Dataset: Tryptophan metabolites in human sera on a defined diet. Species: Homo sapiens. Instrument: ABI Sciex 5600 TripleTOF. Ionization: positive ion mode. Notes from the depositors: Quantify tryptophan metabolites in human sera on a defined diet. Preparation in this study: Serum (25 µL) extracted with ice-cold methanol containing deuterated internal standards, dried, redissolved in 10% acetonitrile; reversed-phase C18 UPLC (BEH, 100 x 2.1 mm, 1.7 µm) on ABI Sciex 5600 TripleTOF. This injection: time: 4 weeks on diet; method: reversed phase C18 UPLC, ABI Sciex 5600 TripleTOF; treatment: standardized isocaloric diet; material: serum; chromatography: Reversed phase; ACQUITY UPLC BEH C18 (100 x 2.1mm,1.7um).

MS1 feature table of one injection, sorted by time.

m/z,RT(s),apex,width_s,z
294.200,1148,1.5e2,11,-
398.302,1148,1.5e2,23,-
349.223,1148,1.3e2,16,-
447.397,1148,1.3e2,18,-
417.340,1148,1.2e2,11,-
200.217,1148,9.9e1,14,-
367.340,1148,9.7e1,16,-
207.159,1148,9.6e1,18,-
133.113,1148,9.5e1,14,-
273.198,1148,9.4e1,21,-
363.309,1148,7.3e1,25,-
399.815,1150,6.4e2,30,-
478.385,1150,6.2e2,16,1
53.016,1150,3.4e2,133,-
236.191,1150,1.8e2,32,-
362.308,1150,1.8e2,21,2
144.010,1150,1.2e2,14,-
425.329,1152,7.2e2,21,-
356.334,1152,4.1e2,11,-
114.101,1152,3.0e2,62,-
341.214,1152,2.4e2,14,-
341.132,1152,1.6e2,23,-
314.278,1152,1.5e2,18,-
81.075,1152,1.5e2,25,-
355.146,1152,8.2e1,28,-
70.996,1152,7.3e1,25,-
262.280,1157,1.8e2,23,-
377.784,1157,1.4e2,18,-
97.962,1157,1.0e2,12,-
137.145,1157,4.4e1,18,-
217.127,1159,2.7e2,25,-
220.134,1159,1.8e2,14,-
235.194,1159,9.6e1,30,-
194.137,1159,8.5e1,32,-
140.081,1159,8.1e1,25,-
110.017,1159,7.6e1,14,-
116.986,1162,2.7e2,23,-
261.159,1162,1.2e2,14,-
327.114,1162,9.9e1,18,-
147.038,1162,9.3e1,28,-
180.008,1162,6.5e1,23,-
99.956,1162,4.0e1,37,-
187.078,1164,9.7e1,32,-
145.048,1164,8.8e1,25,-
182.004,1164,8.1e1,21,-
88.020,1164,6.1e1,21,-
121.037,1164,5.2e1,23,-
171.095,1164,5.2e1,14,-
172.994,1168,6.8e1,18,-
140.974,1168,5.5e1,28,-
391.328,1171,9.5e2,11,-
104.017,1171,9.5e2,9,-
126.971,1171,9.4e2,21,-
186.077,1171,9.2e2,9,-
352.353,1171,8.5e2,14,-
125.976,1171,6.5e2,14,-
114.980,1171,5.9e2,11,-
100.965,1171,5.8e2,11,-
335.162,1171,4.7e2,9,-
158.017,1171,4.4e2,30,-
122.975,1171,4.3e2,11,-
155.017,1171,4.0e2,11,-
239.115,1171,4.0e2,14,-
173.096,1171,3.8e2,18,-
132.014,1171,3.7e2,18,-
156.980,1171,3.2e2,37,-
149.106,1171,3.1e2,11,-
87.949,1171,3.0e2,14,-
107.002,1171,3.0e2,11,-
84.966,1171,3.0e2,32,-
130.021,1171,2.9e2,9,-
219.197,1171,2.9e2,23,-
119.094,1171,2.8e2,18,-
106.013,1171,2.7e2,14,-
188.074,1171,2.6e2,14,-
83.002,1173,3.9e1,25,-
126.978,1178,2.5e2,28,-
153.105,1178,4.6e1,18,-
179.123,1178,4.6e1,37,-
171.098,1182,5.8e1,16,-
67.033,1182,4.8e1,14,-
124.976,1185,7.4e2,18,-
186.975,1185,5.9e2,23,-
98.969,1185,5.7e2,14,-
353.356,1185,5.4e2,11,-
335.164,1185,4.6e2,9,-
157.982,1185,4.3e2,21,-
275.918,1185,3.5e2,11,-
94.973,1185,3.5e2,25,-
145.050,1185,3.3e2,9,-
241.279,1185,3.0e2,14,-
293.884,1185,2.5e2,21,-
143.948,1185,2.0e2,11,-
133.941,1185,2.0e2,37,-
234.115,1185,1.6e2,11,-
149.919,1185,1.6e2,16,-
108.970,1185,1.5e2,9,-
81.943,1185,1.5e2,32,-
201.028,1185,1.5e2,11,-
131.941,1185,1.3e2,18,-
101.949,1185,1.3e2,23,-
221.141,1185,9.4e1,11,-
201.908,1185,9.0e1,14,-
103.964,1185,8.6e1,9,-
156.117,1185,7.9e1,11,-
135.939,1185,7.4e1,11,-
69.938,1185,7.1e1,16,-
219.127,1185,6.3e1,16,-
89.514,1185,4.0e1,14,-
258.915,1187,8.4e1,21,-
369.389,1189,7.8e1,11,-
199.190,1189,4.2e1,16,-
137.076,1189,4.2e1,16,-
110.970,1191,1.8e2,21,-
117.968,1191,1.3e2,12,-
215.994,1191,8.8e1,12,-
118.946,1191,5.9e1,21,-
352.352,1196,8.0e2,18,-
236.963,1196,3.9e2,18,-
129.063,1196,3.5e2,12,-
167.932,1196,2.2e2,18,-
111.972,1196,1.9e2,9,-
107.959,1196,1.9e2,21,-
163.956,1196,1.5e2,12,-
148.948,1196,1.3e2,28,-
145.063,1196,1.1e2,9,-
172.010,1196,6.0e1,12,-
